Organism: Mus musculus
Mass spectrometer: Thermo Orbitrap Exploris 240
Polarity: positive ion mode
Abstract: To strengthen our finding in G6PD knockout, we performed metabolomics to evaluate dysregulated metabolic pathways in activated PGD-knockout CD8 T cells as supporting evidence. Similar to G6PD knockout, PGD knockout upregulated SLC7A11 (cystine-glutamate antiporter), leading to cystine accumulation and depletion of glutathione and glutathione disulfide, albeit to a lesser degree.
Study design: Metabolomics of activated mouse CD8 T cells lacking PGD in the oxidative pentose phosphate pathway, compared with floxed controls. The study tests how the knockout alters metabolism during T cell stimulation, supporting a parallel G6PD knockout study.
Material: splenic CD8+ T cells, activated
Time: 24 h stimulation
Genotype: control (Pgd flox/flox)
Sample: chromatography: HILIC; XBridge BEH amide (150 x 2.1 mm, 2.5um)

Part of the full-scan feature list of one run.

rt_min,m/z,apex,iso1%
2.72,678.479,1.8e5,-
2.72,223.895,1.5e5,-
2.72,388.269,1.4e5,-
2.72,132.965,1.3e5,-
2.72,169.122,1.2e5,-
2.72,554.176,1.2e5,-
2.72,269.211,1.1e5,-
2.72,155.154,1.1e5,-
2.72,274.941,1.0e5,-
2.72,334.223,9.8e4,-
2.72,498.400,9.6e4,-
2.72,542.427,9.4e4,-
2.72,212.164,9.1e4,-
2.72,186.008,9.1e4,-
2.72,360.239,8.1e4,-
2.72,308.186,7.6e4,-
2.72,180.138,7.5e4,-
2.72,214.895,7.0e4,-
2.72,215.128,6.4e4,-
2.72,629.195,5.9e4,-
2.72,212.128,5.4e4,-
2.72,777.234,5.2e4,-
2.72,178.122,4.7e4,-
2.73,163.133,6.7e5,-
2.73,149.013,2.7e5,-
2.73,716.552,2.7e5,41
2.73,142.086,2.6e5,-
2.73,174.112,2.6e5,-
2.73,766.560,2.2e5,50
2.73,294.191,2.1e5,-
2.73,227.660,1.8e5,-
2.73,688.284,1.7e5,-
2.73,192.888,1.6e5,-
2.73,485.359,1.5e5,50
2.73,761.376,1.3e5,-
2.73,780.570,1.2e5,-
2.73,296.186,1.2e5,-
2.73,174.128,1.0e5,-
2.73,140.107,1.0e5,-
2.73,701.279,1.0e5,-
